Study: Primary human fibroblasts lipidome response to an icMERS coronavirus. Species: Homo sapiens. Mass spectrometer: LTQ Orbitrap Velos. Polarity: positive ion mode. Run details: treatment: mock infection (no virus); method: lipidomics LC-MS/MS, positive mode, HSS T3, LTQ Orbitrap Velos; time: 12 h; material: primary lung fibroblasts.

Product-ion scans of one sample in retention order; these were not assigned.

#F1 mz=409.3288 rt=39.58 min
#M/Z, RA %
391.4054, 100
349.2394, 16
373.4246, 13
392.4068, 13
151.1414, 10
364.3545, 9
267.2915, 7
335.3867, 6
137.1438, 6
111.0697, 5
323.9509, 5
205.2079, 5
165.1817, 4
125.1611, 4
381.3611, 4
367.4305, 4
351.2477, 4
167.1909, 4
325.3745, 3
281.2797, 3

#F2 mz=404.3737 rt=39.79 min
#M/Z, RA %
387.3878, 100
386.4258, 61
152.0132, 22
151.0748, 21
133.0252, 19
345.1325, 15
198.1090, 14
319.9528, 13
368.2715, 11
344.1837, 10
342.2834, 9
362.3219, 9
329.1689, 8
361.0870, 8
341.3488, 7
327.1570, 7
319.1585, 7
272.1044, 7
330.2961, 7
122.9432, 6
143.0135, 5
351.0921, 5
325.3150, 5
113.0426, 5
281.2835, 4
332.1306, 4
196.1741, 4
377.3348, 4

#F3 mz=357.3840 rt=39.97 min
#M/Z, RA %
339.4177, 100
245.2310, 41
340.3635, 26
257.1788, 20
296.3703, 20
315.0840, 18
283.0505, 18
187.0681, 14
329.3660, 13
295.3364, 12
279.1826, 11
299.1454, 9
129.9740, 9
281.1764, 9
247.2283, 8
275.0777, 8
223.1793, 8
96.9195, 7
301.2375, 7
266.1794, 7
134.8706, 7
284.9921, 6
305.3433, 6
269.0428, 6
196.0949, 6
157.1032, 6
181.0338, 5
123.0025, 5

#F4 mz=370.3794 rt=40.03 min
#M/Z, RA %
353.4121, 100
259.1983, 43
355.1873, 30
241.2101, 15
146.9889, 13
283.1013, 12
354.3297, 10
268.2655, 9
311.1771, 7
128.9654, 6
356.1324, 6
111.0471, 5
315.2728, 4
313.2709, 3

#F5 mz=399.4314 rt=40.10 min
#M/Z, RA %
299.2494, 100
255.2482, 57
381.3448, 30
199.0444, 23
273.1710, 15
129.0047, 13
339.1841, 8
259.1515, 8
341.2920, 8
382.3666, 7
311.2635, 6
340.1593, 5
231.1332, 5
241.3063, 4
293.2545, 4
301.2584, 4
315.0813, 4

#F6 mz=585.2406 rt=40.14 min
#M/Z, RA %
568.1564, 100
211.1206, 27
339.9896, 14
566.7575, 7

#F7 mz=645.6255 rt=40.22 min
#M/Z, RA %
334.3000, 100
587.3981, 15
627.4175, 15
637.2406, 14
628.3948, 13
558.1799, 7
636.4123, 7
623.2302, 6
585.5522, 6
422.3575, 5
560.4468, 4
586.2127, 4
615.4319, 4
436.4628, 3
571.4545, 3
485.9903, 3
583.6694, 3
526.5515, 3

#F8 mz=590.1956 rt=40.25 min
#M/Z, RA %
573.4820, 100
572.5004, 26
530.4541, 14
571.6547, 11
527.4252, 11
581.2192, 10
532.9764, 9
508.0506, 8
547.8712, 7
555.5022, 7
264.1828, 6
560.6586, 6
554.0368, 5
531.9000, 5
544.8696, 5
237.2016, 5
299.1562, 5
581.9632, 5
528.6772, 4
247.2711, 4
410.3600, 4
539.4346, 4
342.0944, 4
177.0837, 4
453.0701, 4
545.8017, 4
427.7632, 4
529.4786, 3

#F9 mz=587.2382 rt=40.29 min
#M/Z, RA %
570.2560, 100
569.5727, 22
211.1473, 12
342.0490, 10
213.1545, 8
340.0616, 8
529.5005, 6
568.1105, 4
341.1613, 4
568.8297, 4
212.2118, 3

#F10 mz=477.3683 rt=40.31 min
#M/Z, RA %
459.4012, 100
460.4282, 63
469.3994, 23
431.4847, 16
269.0976, 15
441.4897, 13
434.2711, 12
443.4207, 11
391.8839, 10
421.4066, 9
268.3130, 8
407.6951, 8
432.3602, 7
255.1867, 7
414.9328, 7
193.1365, 6
351.2922, 6
420.4342, 6
161.0681, 6
381.3095, 5
213.0550, 5
370.9482, 5
360.2806, 5
372.3968, 4
357.1246, 4
436.2079, 4
389.3838, 4
419.2597, 4

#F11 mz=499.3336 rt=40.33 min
#M/Z, RA %
443.2709, 100
387.2080, 14
499.3330, 14

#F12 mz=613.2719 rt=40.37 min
#M/Z, RA %
595.5630, 100
555.3061, 53
596.3505, 29
357.2171, 29
358.0945, 29
528.1136, 24
553.3427, 24
594.5560, 18
567.5319, 16
355.1447, 16
373.1860, 14
565.4353, 14
356.1292, 13
442.9394, 13
591.5933, 13
506.3870, 12
559.6759, 12
137.0616, 12
604.4144, 12
283.0359, 11
473.1770, 11
539.3909, 11
577.4164, 11
429.1535, 11
568.5659, 11
529.5321, 11
576.4146, 11
417.0417, 10

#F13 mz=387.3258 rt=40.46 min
#M/Z, RA %
201.1111, 100
369.3001, 22
331.2443, 19
173.0853, 14
202.1667, 9
219.1304, 6
370.4017, 6
343.1455, 3
149.0692, 3
243.2137, 3
321.2988, 3

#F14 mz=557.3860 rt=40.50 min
#M/Z, RA %
540.4213, 100
539.4756, 94
499.3521, 42
549.1072, 37
521.3776, 35
513.1232, 18
496.7748, 17
497.3958, 15
511.4456, 15
469.2951, 13
473.1195, 12
541.0991, 11
355.2821, 9
475.3190, 8
455.6649, 8
372.4309, 8
441.3080, 7
340.2419, 7
468.0650, 7
227.2731, 7
199.0938, 6
371.2630, 6
265.0140, 6
494.4316, 6
507.2831, 6
461.2463, 6
255.0547, 6
270.2717, 5

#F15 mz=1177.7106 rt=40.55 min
#M/Z, RA %
886.7401, 100
885.7881, 36
884.8998, 16
1159.9229, 4

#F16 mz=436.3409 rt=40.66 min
#M/Z, RA %
324.2325, 100
149.0238, 33
128.9529, 32
98.9840, 27
97.0604, 14
254.9771, 13
164.9214, 12
309.6784, 12
209.0862, 12
418.9261, 11
359.8434, 11
173.0388, 11
147.9119, 11
161.9258, 10
116.9886, 10

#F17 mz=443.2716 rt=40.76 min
#M/Z, RA %
387.1938, 100
425.3880, 31
388.3208, 12
426.4936, 8
383.0934, 7
397.3757, 6
385.3548, 6
331.2268, 6
407.3960, 5
343.2713, 4
163.1519, 4
367.1956, 4
386.2363, 3

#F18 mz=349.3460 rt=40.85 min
#M/Z, RA %
333.3563, 100
168.1617, 25
196.1562, 21
182.1754, 17
266.1984, 17
238.0922, 16
293.2778, 16
264.9777, 14
224.2731, 14
305.3472, 14
280.2457, 13
289.2397, 11
290.1441, 11
206.1649, 11
292.2435, 8
262.3040, 8
246.9931, 8
268.0810, 7
306.0520, 7
178.0991, 7
121.0664, 6
193.0530, 6
90.0419, 5
249.3120, 5
86.0864, 4
222.2610, 4
96.0817, 4
123.0676, 4

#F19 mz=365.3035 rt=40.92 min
#M/Z, RA %
365.3044, 100
128.9538, 4
347.3304, 4
123.1171, 4
109.1013, 4
95.0852, 3
321.0771, 3
226.9514, 2
196.0638, 2
155.9344, 2
98.0794, 2
343.0873, 2
348.1008, 2
336.7144, 2
114.8385, 2
345.6997, 2
345.7360, 2

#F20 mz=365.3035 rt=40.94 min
#M/Z, RA %
347.3989, 100
305.2816, 20
348.3430, 15
185.1777, 14
323.3715, 11
235.2664, 10
233.2906, 10
113.1446, 9
267.1394, 8
241.2216, 7
211.2572, 7
212.2227, 7
85.1054, 6
324.0361, 6
125.0587, 5
109.0794, 5
193.2469, 5
97.0982, 4
299.2664, 4
231.1842, 4
252.0651, 4
123.0865, 4
83.0256, 4
319.3606, 4
149.1545, 4
335.9750, 4
325.9376, 4
253.2755, 3

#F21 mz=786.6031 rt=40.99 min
#M/Z, RA %
183.9901, 100
601.7188, 23
768.7849, 10
769.6879, 7
727.1938, 6
643.5740, 4
752.5005, 3
185.0711, 3
432.7131, 3
764.0593, 3

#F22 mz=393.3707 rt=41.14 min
#M/Z, RA %
375.4211, 100
281.2572, 35
376.2993, 32
280.1584, 21
357.4430, 18
150.0406, 15
333.3544, 11
95.0504, 10
277.2664, 10
149.0589, 10
239.2061, 9
114.1248, 8
167.1213, 7
179.2282, 7
384.9610, 7
155.1938, 7
231.2259, 6
351.2826, 6
133.1304, 5
323.1555, 5
109.0875, 5
278.1407, 5
122.0731, 5
150.9900, 4
123.1416, 4
218.2709, 4
121.0544, 4
264.0928, 4

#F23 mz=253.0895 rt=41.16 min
#M/Z, RA %
235.1286, 100
211.0373, 30
207.1349, 25
194.9398, 22
197.1929, 17
217.2653, 16
128.9569, 16
169.1572, 13
123.1234, 12
179.1964, 10
193.0439, 7
236.2238, 7
149.1242, 6
70.0733, 6
161.0864, 6
175.1961, 5
138.0608, 5
209.8598, 5
151.0971, 4
196.0818, 4
209.1513, 4
85.0298, 4
165.1289, 4
183.0731, 4
118.9999, 4
125.0740, 3
180.9889, 3
166.0859, 3

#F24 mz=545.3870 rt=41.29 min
#M/Z, RA %
527.4923, 100
500.3652, 56
459.8849, 50
485.4293, 45
528.3717, 41
509.6003, 39
483.2737, 33
502.1556, 31
526.5933, 29
461.2381, 25
413.4303, 21
357.8839, 21
503.3727, 21
487.7799, 20
445.6766, 19
498.7913, 19
367.4201, 17
536.8541, 17
400.3387, 16
412.3007, 16
402.4669, 16
455.4219, 15
417.4095, 15
276.9143, 15
463.1349, 14
516.5000, 14
436.3598, 14
471.2511, 13

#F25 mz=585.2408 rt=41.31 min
#M/Z, RA %
568.4307, 100
567.7163, 55
566.8833, 15
525.1934, 13
541.1699, 12
576.2368, 10
503.2054, 9
509.5616, 9
527.5599, 8
482.5594, 7
553.8582, 7
432.7095, 7
330.2722, 6
562.8239, 6
469.4738, 6
445.3347, 6
542.5204, 6
549.3810, 6
392.4487, 6
449.2933, 6
413.3165, 5
419.3702, 5
354.2313, 5
465.6979, 5
197.1018, 5
555.4738, 5
528.2357, 4
243.2572, 4

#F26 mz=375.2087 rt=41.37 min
#M/Z, RA %
319.2017, 100
359.1393, 20
320.2371, 11
357.3747, 7

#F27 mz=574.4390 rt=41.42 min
#M/Z, RA %
557.4233, 100
556.5168, 61
487.3553, 31
515.5532, 30
489.2268, 19
529.5201, 16
339.4219, 14
449.5059, 13
547.1740, 13
314.3289, 13
427.6709, 11
401.3376, 10
474.0538, 10
436.2825, 10
327.3130, 9
367.1174, 9
233.1284, 9
264.2120, 9
337.2581, 8
518.0749, 8
340.3409, 8
399.3377, 8
469.0446, 7
546.1945, 7
490.2230, 7
470.4475, 7
144.9518, 7
323.1474, 7

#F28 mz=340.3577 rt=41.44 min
#M/Z, RA %
268.3276, 100
284.3521, 93
267.3350, 28
266.2113, 10
322.2668, 8
95.0843, 7
323.1873, 6
296.3681, 5
137.1700, 5
111.0841, 4
259.1769, 4
282.1217, 4
250.2057, 4
199.2203, 3
81.0336, 3
325.3035, 3
123.0859, 3
109.0800, 3
294.3693, 3
125.1224, 3

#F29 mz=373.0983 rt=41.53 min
#M/Z, RA %
357.0677, 100
287.0069, 50
268.9960, 15
285.0097, 15
286.0094, 9
283.2623, 5
266.9992, 4
246.9599, 4

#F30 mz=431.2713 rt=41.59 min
#M/Z, RA %
375.2080, 100
98.9839, 27
319.1457, 16
431.2708, 14
208.9529, 12
149.0233, 7
210.9501, 7
311.2938, 6
125.1326, 4
